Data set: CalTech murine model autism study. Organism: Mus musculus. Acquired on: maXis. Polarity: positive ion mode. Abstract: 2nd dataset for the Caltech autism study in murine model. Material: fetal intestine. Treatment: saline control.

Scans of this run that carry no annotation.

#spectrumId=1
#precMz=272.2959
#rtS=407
# Product m/z,I(rel)
91.0520,4
113.9813,5
129.0541,3
135.0017,5
143.0553,3
151.0348,4
172.9277,3
172.9457,4
172.9837,4
176.9749,3
181.1099,5
184.0764,3
184.9707,3
190.9624,7
196.2319,3
210.9640,4
217.1779,3
228.9868,4
235.1383,5
237.0367,4
248.1344,8
272.2983,100

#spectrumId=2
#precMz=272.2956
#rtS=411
# Product m/z,I(rel)
95.0155,6
109.1035,10
135.0023,6
136.9346,7
141.0922,5
159.9793,12
167.1433,5
169.0184,9
191.0218,6
204.1057,7
207.1135,8
224.9142,5
227.9585,5
228.9787,5
235.0928,10
237.2215,6
238.8207,10
238.9905,6
255.2371,5
261.0900,3
272.2973,100

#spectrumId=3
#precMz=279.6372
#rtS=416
# Product m/z,I(rel)
104.1064,36
118.9219,29
136.9248,25
149.0092,18
154.9420,30
169.9534,29
175.9229,18
182.0607,18
184.0738,100
184.2150,21
190.9646,29
195.9511,24
213.9499,21
216.0922,19
218.0248,24
226.9389,24
228.9837,30
233.0656,22
240.0988,23
250.0934,21
258.0446,17
273.0128,19

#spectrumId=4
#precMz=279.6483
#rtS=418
# Product m/z,I(rel)
86.0977,17
95.0852,26
104.1056,49
109.1024,16
112.9907,27
124.9968,14
131.0008,25
135.9232,17
154.9427,18
163.9571,19
172.9494,17
180.9569,49
184.0740,100
192.9524,15
198.9665,21
216.9783,17
228.9789,26
240.1113,18
246.9937,21
250.1108,19
254.9965,19
258.0437,17

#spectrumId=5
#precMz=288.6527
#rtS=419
# Product m/z,I(rel)
83.0827,38
93.0759,38
118.9215,41
119.0843,45
136.8746,39
136.9347,79
154.9402,47
171.0337,82
172.9545,55
176.9594,47
180.9050,50
184.0771,100
187.0039,41
192.9496,53
210.9704,77
216.9797,62
234.1091,44
240.0986,42
243.0386,39
247.1303,52
256.0032,58
285.1345,53

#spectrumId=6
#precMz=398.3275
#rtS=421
# Product m/z,I(rel)
85.0277,12
95.0892,5
144.0998,4
170.9318,4
173.0091,4
184.0741,6
189.0275,4
237.2192,4
240.1549,3
241.1461,3
255.1606,3
305.1022,4
305.2515,4
337.2072,7
340.2558,4
345.2588,3
349.2304,3
355.2164,5
357.1088,5
396.1991,4
396.2720,7
398.3267,100

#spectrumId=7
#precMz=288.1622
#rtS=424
# Product m/z,I(rel)
83.0488,12
124.9985,17
140.0147,18
152.0374,10
167.0295,12
172.9561,27
174.9935,12
181.9605,9
184.0739,70
213.0800,10
216.9791,21
224.1024,10
228.9829,23
240.0285,19
240.0994,68
267.8119,14
268.1494,47
269.1260,22
277.1527,100
286.1563,25

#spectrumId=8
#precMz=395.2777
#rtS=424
# Product m/z,I(rel)
85.0274,25
86.0296,4
95.0097,4
99.0780,3
134.0615,3
144.0998,6
169.9583,4
184.0807,3
230.9785,5
240.0984,6
246.9258,4
269.0334,3
270.9860,4
280.0702,4
331.2103,6
347.1638,4
349.1318,3
364.6596,4
370.9251,3
379.3495,5
393.2194,5
395.2781,100

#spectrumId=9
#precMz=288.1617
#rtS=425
# Product m/z,I(rel)
88.0404,19
118.9216,11
125.0008,11
136.9288,34
149.0130,18
162.9526,17
176.0529,10
180.9577,12
181.0259,21
184.0769,39
193.0808,9
228.9852,13
240.1013,100
241.1118,10
247.9848,10
267.8501,14
268.1140,9
268.1506,12
276.9691,11
277.1585,69
278.1284,17
286.1566,32

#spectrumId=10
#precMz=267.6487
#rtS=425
# Product m/z,I(rel)
118.9231,12
124.9995,9
130.0266,14
131.0037,9
133.0731,9
136.9303,15
139.0334,12
154.9428,23
163.0128,8
166.9409,10
167.0448,15
176.0527,9
184.0705,55
211.2134,15
216.9824,17
217.9883,8
240.0327,23
240.0982,100
244.0264,10
246.8627,9
246.9892,10
258.0332,15

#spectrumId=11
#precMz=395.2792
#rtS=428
# Product m/z,I(rel)
105.9088,6
106.9054,3
121.1027,4
123.9363,4
136.9386,4
155.0098,5
183.1580,4
184.0744,4
187.1194,3
197.8949,4
265.1893,3
279.1453,5
281.9191,6
322.8793,4
326.0982,4
352.6743,3
365.9411,4
373.0089,4
376.1804,4
379.3209,6
393.2787,5
395.2779,100

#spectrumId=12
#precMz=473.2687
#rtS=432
# Product m/z,I(rel)
139.0732,14
158.8848,14
171.1741,18
175.0233,22
176.9959,22
192.9638,18
228.9765,22
293.1732,20
293.2218,15
299.2666,13
313.2731,18
314.2816,13
324.7048,16
340.6586,14
352.0688,18
364.9701,23
393.1570,19
423.1665,26
433.2401,100
453.2899,15
457.0056,20
473.2625,62

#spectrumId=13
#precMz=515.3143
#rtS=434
# Product m/z,I(rel)
86.0957,7
104.1068,45
146.9835,7
162.9468,2
180.9599,3
184.0738,7
198.9701,4
216.9798,4
313.2747,12
459.2498,58
460.2526,8
478.3302,9
485.7751,5
515.3156,100

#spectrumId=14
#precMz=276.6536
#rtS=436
# Product m/z,I(rel)
97.0959,33
104.0811,52
104.1063,100
114.9811,43
136.9307,98
147.0416,49
162.9414,36
167.0459,49
180.9588,38
184.0687,52
210.9643,33
212.9566,48
216.9796,31
224.0579,31
228.9812,84
242.9593,43
259.0178,69
268.1548,39
272.9532,46
273.0137,39
274.0186,36
274.9491,51

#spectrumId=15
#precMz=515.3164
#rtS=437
# Product m/z,I(rel)
86.0955,9
104.1068,67
105.1112,5
125.0029,5
146.9825,11
180.9582,4
184.0724,8
228.9806,3
313.2790,17
314.2824,5
459.2468,75
460.2476,15
478.3277,14
485.7906,5
515.3121,100

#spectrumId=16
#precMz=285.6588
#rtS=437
# Product m/z,I(rel)
112.9924,78
124.9994,46
148.0355,35
148.1113,38
152.0591,49
156.9333,48
162.9466,100
167.0468,56
184.0757,95
198.9648,59
216.9798,56
217.9875,38
254.9927,43
258.0333,38
268.1547,51
268.2999,54
271.9807,48
276.8571,57
276.8889,49
276.9228,48
277.1543,54
278.0069,36

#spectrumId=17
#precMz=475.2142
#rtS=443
# Product m/z,I(rel)
109.0979,6
135.1186,6
136.9339,7
154.9413,6
155.0126,5
198.0527,5
216.0677,6
228.9825,5
308.2964,45
339.2899,100
388.1407,4
462.3121,6
475.2137,27

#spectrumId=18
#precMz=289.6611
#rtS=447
# Product m/z,I(rel)
133.9825,25
167.0472,30
176.9542,34
180.9371,25
184.0781,69
195.9236,31
225.9957,29
228.9833,34
234.0856,27
235.0366,33
239.9421,42
240.0961,100
241.0532,25
241.1184,25
246.9603,25
247.2471,25
256.0046,45
260.1309,25
270.3200,36
273.1279,26
273.9942,33
277.1559,31

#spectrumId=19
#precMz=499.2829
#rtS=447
# Product m/z,I(rel)
86.0958,7
104.1075,29
124.9997,6
140.0682,15
184.0739,100
185.0834,8
281.1622,4
290.1636,5
313.2711,9
336.8857,5
339.2909,13
402.0839,5
405.2125,5
422.2670,5
459.2515,20
475.2062,7
477.7918,11
478.3234,6
479.3687,5
495.8711,5
496.3453,47
497.3463,48

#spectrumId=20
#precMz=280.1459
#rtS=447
# Product m/z,I(rel)
104.1062,29
118.9194,16
125.0035,12
136.9311,54
149.0123,14
154.9414,14
162.9442,13
167.0462,16
172.9524,24
178.0510,19
180.9585,26
184.0733,100
192.9362,12
198.9729,21
216.9814,19
219.0075,14
228.9827,45
239.7719,13
240.1033,22
245.7668,15
270.1461,13
272.1510,15

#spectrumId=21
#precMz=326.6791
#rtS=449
# Product m/z,I(rel)
100.9606,9
171.1198,8
181.0127,8
184.0721,32
185.0849,8
188.0682,8
195.2112,8
199.1447,8
206.1075,9
210.9645,13
228.9769,9
274.0134,8
280.8399,15
281.0802,8
281.1620,52
289.7215,8
289.7572,10
290.1644,100
296.0581,15
299.1658,8
301.1717,10
310.1866,10

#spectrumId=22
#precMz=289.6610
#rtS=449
# Product m/z,I(rel)
83.0866,30
104.1071,79
125.0012,22
136.9381,20
149.0134,27
181.0247,26
184.0759,96
196.9331,33
214.9416,57
240.1017,100
252.9566,38
256.0050,43
257.0057,39
258.0012,23
260.0055,25
274.0063,22
274.0359,34
274.9845,20
279.1458,23
281.1683,25
282.1336,22
288.1466,26

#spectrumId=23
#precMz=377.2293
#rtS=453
# Product m/z,I(rel)
125.0002,22
142.0296,5
164.1488,5
184.0735,100
185.0792,6
198.1490,5
218.1647,5
223.1108,4
270.9279,5
276.1151,5
314.1451,5
317.9856,9
320.1350,5
331.2178,8
354.1309,4
360.9478,6
369.2098,8
377.2304,97

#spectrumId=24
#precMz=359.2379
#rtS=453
# Product m/z,I(rel)
81.0688,11
112.9938,11
116.0556,12
162.0202,16
198.2277,30
199.2227,13
210.9539,12
221.1125,14
253.0414,13
256.2090,20
256.2628,14
257.2159,14
262.0881,10
265.9905,15
290.1032,11
296.2385,14
302.9142,14
314.2578,29
327.1751,16
342.2094,10
342.2466,100
359.2369,76

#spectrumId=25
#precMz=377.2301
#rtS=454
# Product m/z,I(rel)
82.0613,6
121.1017,5
135.9712,5
166.0647,5
169.0677,4
179.1852,6
180.1425,6
184.0728,70
185.0768,6
213.1158,6
230.1224,5
236.1685,4
254.1812,4
287.0753,5
289.0985,6
314.1487,6
319.9388,5
344.1207,5
360.1546,5
364.9147,4
375.2440,9
377.2292,100

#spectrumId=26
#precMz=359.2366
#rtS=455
# Product m/z,I(rel)
105.0362,8
112.0371,8
118.0362,13
121.0951,8
184.9438,10
195.1482,8
198.2269,10
211.2305,8
239.1856,7
246.1366,10
256.2055,28
256.2351,41
271.2862,8
291.1469,9
316.0936,9
322.8212,10
323.9915,9
334.0268,8
342.2495,13
343.2372,9
357.2680,8
359.2384,100

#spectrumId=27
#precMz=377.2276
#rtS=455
# Product m/z,I(rel)
124.9981,27
132.0118,11
133.0935,7
141.1310,7
172.9755,12
184.0746,73
198.1111,9
199.1455,9
201.0070,15
212.9532,7
235.1906,8
236.1733,9
258.1154,12
258.9858,9
285.1432,9
298.9780,10
306.1418,8
331.2952,8
346.1086,8
366.1032,8
374.7724,13
377.2251,100

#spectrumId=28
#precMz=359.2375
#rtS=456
# Product m/z,I(rel)
85.0093,6
95.0841,7
116.0126,8
116.0528,6
118.0855,5
162.0209,5
198.2204,10
208.0346,4
210.2207,5
236.1718,4
256.2097,28
257.2148,10
310.6794,5
312.9380,5
319.6714,6
328.6902,4
338.3567,5
342.2068,8
342.2478,6
346.1704,5
346.2456,5
359.2384,100

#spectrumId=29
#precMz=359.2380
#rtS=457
# Product m/z,I(rel)
86.0975,8
101.0433,6
142.0217,7
143.0275,5
162.0255,5
198.2222,18
214.1692,6
239.1819,5
254.0553,11
256.2274,18
258.2220,6
272.9853,7
297.2487,6
304.3578,5
314.2511,5
317.1634,7
341.1948,6
342.1002,6
342.1716,5
342.2227,6
357.2635,8
359.2391,100

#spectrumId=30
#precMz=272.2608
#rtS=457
# Product m/z,I(rel)
90.0553,17
118.9148,6
154.9408,23
159.0126,7
170.9128,8
212.0542,10
228.9739,8
231.9988,7
242.1649,13
244.2711,31
245.2668,10
254.1153,6
266.9150,6
267.9072,6
269.0036,13
272.2596,100

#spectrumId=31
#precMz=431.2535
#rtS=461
# Product m/z,I(rel)
90.9011,7
177.0094,4
189.0058,4
189.0349,3
261.0735,4
335.2092,3
337.2101,5
338.8500,5
356.9552,4
363.0918,5
371.2643,3
378.1987,5
388.0069,4
391.2249,4
393.6639,4
395.2763,73
396.2941,14
397.2762,7
411.0543,4
422.7641,4
429.2745,7
431.2522,100

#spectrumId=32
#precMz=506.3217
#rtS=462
# Product m/z,I(rel)
104.1056,17
124.9993,6
166.0618,7
184.0737,100
210.9004,4
270.0793,4
334.3119,4
365.3072,16
366.3129,6
400.3758,5
445.5230,4
467.1807,5
488.3146,4
492.3390,7
503.2012,4
506.3251,50

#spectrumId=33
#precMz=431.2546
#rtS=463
# Product m/z,I(rel)
337.2094,9
338.2165,5
392.7958,4
395.2010,5
395.2754,89
396.2747,11
431.2549,100

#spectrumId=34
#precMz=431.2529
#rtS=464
# Product m/z,I(rel)
184.0574,5
184.0716,7
195.0130,8
214.9743,4
240.1077,6
303.1476,4
308.7122,4
309.2350,6
313.1907,4
319.1970,6
337.2071,5
339.1556,6
339.3476,4
354.7337,5
385.0398,4
385.1822,5
395.2786,70
396.3006,4
417.2587,5
429.2723,6
429.2999,7
431.2544,100

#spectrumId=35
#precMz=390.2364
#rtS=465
# Product m/z,I(rel)
142.0263,10
184.0284,9
184.0748,100
185.1365,8
195.0825,11
210.9698,8
240.2365,9
241.9096,11
242.8308,9
272.9759,11
291.8802,10
293.1049,8
301.0962,8
308.0712,10
330.2550,9
346.1649,9
349.6614,12
356.2908,10
357.7251,12
361.1740,8
381.7137,9
390.2375,93

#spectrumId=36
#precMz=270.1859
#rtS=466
# Product m/z,I(rel)
144.0778,5
156.0783,10
168.0811,14
172.1152,11
184.1115,27
186.1293,10
200.1485,23
212.1449,7
214.1601,32
215.1308,5
231.0623,6
236.1416,6
242.1900,44
243.1982,16
244.2115,6
244.2657,15
245.2660,6
252.1448,7
254.2531,12
255.2250,7
268.3119,8
270.1884,100

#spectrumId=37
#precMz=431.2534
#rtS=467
# Product m/z,I(rel)
124.9991,5
141.1298,4
184.0706,7
213.9907,4
294.8946,4
394.2857,4
395.2783,93
396.2094,5
396.2844,22
429.2629,4
431.2535,100

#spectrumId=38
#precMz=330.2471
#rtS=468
# Product m/z,I(rel)
81.0711,4
95.0164,3
95.0857,6
98.1047,3
106.0850,5
107.0904,3
116.0632,5
181.0143,3
183.2155,4
187.0258,3
212.9191,3
225.2480,4
226.2533,18
227.2332,3
227.2600,8
227.9427,4
258.1626,3
259.0709,3
284.2391,16
308.9128,3
313.2189,3
330.2498,100

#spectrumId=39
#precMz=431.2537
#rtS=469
# Product m/z,I(rel)
113.0019,11
126.0911,10
131.0878,13
166.0029,10
170.0162,11
216.8064,10
316.8539,12
324.6669,10
337.2084,28
355.2072,11
359.2542,12
375.3150,10
386.2509,13
388.2518,10
392.2657,14
395.2791,70
396.2776,10
402.2202,12
424.1772,10
429.2368,10
429.2942,21
431.2484,100

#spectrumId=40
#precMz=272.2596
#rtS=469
# Product m/z,I(rel)
90.0570,17
111.1165,8
123.1162,6
139.0759,8
149.1307,6
167.0283,6
168.0869,4
198.8932,5
200.1433,6
228.8291,5
232.1780,5
233.0428,5
240.0110,11
241.1797,7
242.1865,11
243.1795,5
244.2621,31
250.9439,8
253.2282,9
254.2465,14
272.2621,100

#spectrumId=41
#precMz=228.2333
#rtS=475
# Product m/z,I(rel)
142.9602,6
148.9420,6
163.1143,5
169.9525,8
181.0132,8
181.9761,6
186.9543,16
211.0285,5
220.8222,5
223.9726,6
224.0087,5
224.9954,12
228.2349,100

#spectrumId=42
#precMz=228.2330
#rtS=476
# Product m/z,I(rel)
90.9770,13
154.0428,10
163.9589,10
168.9846,10
184.9853,15
204.9740,15
218.9447,14
228.2348,100

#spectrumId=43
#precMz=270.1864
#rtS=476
# Product m/z,I(rel)
95.0815,14
119.0827,8
132.0848,10
144.0828,9
144.9804,8
161.1336,6
170.0989,7
171.1065,7
183.9824,8
193.9272,9
209.9643,7
214.1618,55
215.1600,15
228.2265,7
229.0168,11
235.0038,10
244.2408,9
244.2614,10
252.1331,8
253.0967,8
259.2100,7
270.1830,100

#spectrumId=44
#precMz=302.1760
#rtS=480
# Product m/z,I(rel)
88.0380,25
106.0549,25
118.9221,40
121.1006,29
123.1222,30
124.9967,33
136.9306,83
162.9492,26
172.9549,43
184.0778,88
190.9629,54
210.9678,42
228.9794,59
231.0014,27
240.1010,100
246.9832,43
267.2687,27
281.2914,26
283.1389,51
290.8969,26
291.1772,51
292.1441,84

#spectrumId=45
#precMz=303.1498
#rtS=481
# Product m/z,I(rel)
81.0709,17
88.0383,100
118.9208,52
136.9308,95
154.9406,48
172.9516,59
176.9890,14
190.9652,29
192.9642,17
210.9669,54
228.9783,65
230.9770,22
240.1031,41
246.9863,30
270.1516,24
279.1592,24
283.1320,28
285.2285,15
286.0035,32
291.1720,39
292.1426,24
293.1375,15

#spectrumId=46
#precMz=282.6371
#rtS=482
# Product m/z,I(rel)
86.0983,13
88.0396,100
112.9889,18
136.9334,80
153.1270,15
154.9434,35
169.0132,21
172.9545,73
181.1519,15
184.0759,23
190.9597,27
194.0076,15
208.9678,15
210.9735,62
214.9643,14
222.8687,17
228.9842,58
240.0995,44
245.2221,19
246.9810,27
264.9958,17
268.2779,14

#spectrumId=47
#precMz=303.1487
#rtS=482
# Product m/z,I(rel)
88.0393,58
106.0489,12
118.9211,22
136.9321,45
154.9409,100
172.9512,58
184.0702,11
190.9630,19
192.9640,24
210.9718,22
213.9596,9
213.9811,12
228.9780,55
246.9888,27
247.9867,13
270.1516,37
272.2306,10
279.1519,32
283.1269,16
288.1518,12
292.1461,38
301.1423,13

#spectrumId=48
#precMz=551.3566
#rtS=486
# Product m/z,I(rel)
115.9615,1
174.0491,1
207.9951,1
278.9442,1
282.0335,1
341.3091,5
367.3250,2
402.2157,1
419.0007,1
461.2610,11
462.2028,1
462.2685,3
465.2524,2
487.5550,1
520.2742,1
527.9894,2
548.2994,17
548.4006,2
548.8022,1
549.2946,6
549.4150,1
551.3568,100

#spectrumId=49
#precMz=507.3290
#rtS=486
# Product m/z,I(rel)
149.1327,2
195.0063,1
200.1071,1
207.1144,1
232.9772,1
353.1271,1
355.0128,1
367.3231,13
368.3240,3
369.3323,2
381.1852,2
420.3827,1
421.2198,4
421.2819,2
437.0692,1
461.2689,13
462.2609,4
467.8480,1
504.3052,10
504.3726,2
505.3093,5
507.3294,100

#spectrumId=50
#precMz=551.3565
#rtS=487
# Product m/z,I(rel)
133.9726,2
149.0995,2
175.1488,2
176.9973,1
184.0716,2
195.0034,1
208.0016,3
341.3055,7
347.9467,1
385.9694,1
443.2490,3
461.2619,6
462.2749,2
462.7858,1
465.2385,1
479.2649,2
526.9975,2
548.2964,19
548.4161,2
549.3021,4
549.3809,2
551.3564,100

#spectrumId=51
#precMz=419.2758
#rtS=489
# Product m/z,I(rel)
120.0659,3
142.0264,3
181.0319,3
184.0748,7
201.0546,3
205.1391,3
253.2020,4
261.1546,3
275.1152,3
290.7408,3
296.2425,7
297.2524,5
298.2411,3
298.9339,3
299.6745,4
327.1805,3
328.8755,3
345.6559,4
352.8355,4
379.1352,3
399.2683,11
419.2801,100

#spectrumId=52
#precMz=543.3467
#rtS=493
# Product m/z,I(rel)
84.0647,5
104.1081,46
105.1141,7
146.9816,11
163.0165,5
181.0351,5
184.0756,8
341.1847,8
341.3051,24
349.1429,5
371.2472,5
477.2285,7
487.2796,98
488.2795,16
495.2469,6
498.4968,8
500.7992,6
501.7709,6
506.3575,12
513.8193,5
514.8066,5
543.3480,100

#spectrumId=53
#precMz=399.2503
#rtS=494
# Product m/z,I(rel)
86.0945,8
104.1060,7
118.9247,7
129.0942,19
131.0032,8
133.0901,6
142.0235,8
149.0130,7
155.0414,7
184.0711,14
186.0057,6
238.1790,5
253.0441,6
271.1544,10
281.0950,7
296.2473,6
298.3236,9
313.1319,6
357.1799,6
361.2701,7
370.9421,8
399.2472,100

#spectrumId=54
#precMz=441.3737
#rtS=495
# Product m/z,I(rel)
95.0868,16
119.0859,11
123.1203,12
133.1017,12
147.1158,21
149.1360,12
161.1347,18
162.1402,9
163.1506,14
177.1776,11
217.2000,17
221.1893,20
228.1878,13
229.1997,17
247.2068,10
271.2443,12
283.2842,10
288.2494,10
423.3615,18
424.3873,17
425.3888,12
441.3734,100

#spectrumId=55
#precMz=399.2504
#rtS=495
# Product m/z,I(rel)
105.0695,9
119.0888,8
129.0952,14
135.0842,7
149.0135,6
159.0259,7
163.0138,6
184.0722,8
200.1147,9
213.1926,9
214.0297,9
259.9803,7
268.1414,7
283.9872,8
297.1035,7
308.8285,7
309.3256,7
337.2047,16
384.3367,6
387.2622,7
397.2719,10
399.2496,100

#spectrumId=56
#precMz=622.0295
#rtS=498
# Product m/z,I(rel)
121.0980,4
125.9933,7
217.0558,4
228.9088,5
245.9402,4
246.9187,4
278.0956,4
289.9420,7
331.9436,5
352.9146,4
393.9733,4
395.9625,4
408.0289,4
413.9713,7
452.1446,4
457.8085,4
475.9888,7
502.9768,5
540.0071,14
565.1835,4
580.4933,4
622.0278,100

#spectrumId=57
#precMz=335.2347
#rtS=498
# Product m/z,I(rel)
109.1025,86
119.0873,64
121.0599,41
127.1098,41
127.1551,50
147.1123,42
148.1188,41
151.0952,53
165.1227,56
179.1429,41
182.0814,45
203.1832,45
239.0500,44
245.2344,94
263.2376,72
276.9391,42
277.1934,58
281.2437,100
283.0188,41
286.8403,44
303.9466,41
311.2029,59

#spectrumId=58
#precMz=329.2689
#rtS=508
# Product m/z,I(rel)
91.0483,13
93.0594,16
114.0543,14
115.1137,14
116.0528,12
137.1340,21
139.1143,19
163.1463,17
184.9906,15
202.9904,15
219.2057,19
237.2203,100
238.2211,21
255.2301,19
256.2374,16
281.8999,21
297.6806,17
311.1900,13
311.2628,63
312.2627,14
315.1109,17
327.3852,15

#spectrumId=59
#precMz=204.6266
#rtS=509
# Product m/z,I(rel)
91.0560,9
109.0795,7
109.1021,8
114.9938,13
123.1121,10
130.9969,23
134.9777,10
135.1185,20
148.9833,10
149.0124,48
161.0971,11
167.0025,9
167.0260,66
169.0296,11
169.9753,8
184.1146,15
186.9894,10
190.0480,12
193.1166,100
198.9627,13
198.9908,10
202.2121,9

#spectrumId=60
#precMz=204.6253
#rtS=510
# Product m/z,I(rel)
79.0551,8
83.0828,9
93.0680,8
95.0837,10
97.0980,13
98.9758,17
109.0821,11
119.0025,9
131.0028,44
136.9874,9
137.1301,10
149.0142,53
150.0185,8
167.0054,10
167.0204,20
184.1060,18
184.9672,8
193.0907,12
193.1202,100
194.1461,8
202.1230,35
203.0101,13

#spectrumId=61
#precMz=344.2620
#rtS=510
# Product m/z,I(rel)
88.0394,8
95.0887,9
152.0516,8
159.0934,13
210.9678,9
217.9613,9
236.1047,9
243.1783,7
278.9648,10
278.9883,10
283.2552,10
296.9584,9
298.2764,9
307.2408,8
308.9394,8
310.8811,8
325.1453,8
327.2370,10
330.3833,7
338.4014,10
342.2419,8
344.2623,100

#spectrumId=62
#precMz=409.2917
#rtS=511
# Product m/z,I(rel)
80.9480,8
148.8994,5
162.1344,6
181.0559,8
188.8879,5
238.0630,8
238.1996,7
239.0479,5
243.1143,7
276.8910,5
280.9784,8
287.2247,5
311.1942,5
324.1988,7
329.1734,5
329.2063,9
344.9942,5
345.1977,6
356.1896,5
374.2319,5
404.1448,5
409.2928,100

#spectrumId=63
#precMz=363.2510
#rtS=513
# Product m/z,I(rel)
87.0441,7
135.0825,7
149.0950,7
158.0407,10
190.9171,7
202.9506,10
229.8595,6
246.9637,9
250.9569,7
273.1342,7
274.9380,7
275.9150,10
296.8940,9
317.0769,9
319.8880,8
326.1390,9
329.0868,8
331.1277,8
338.1853,10
355.2212,7
360.4309,9
363.2541,100
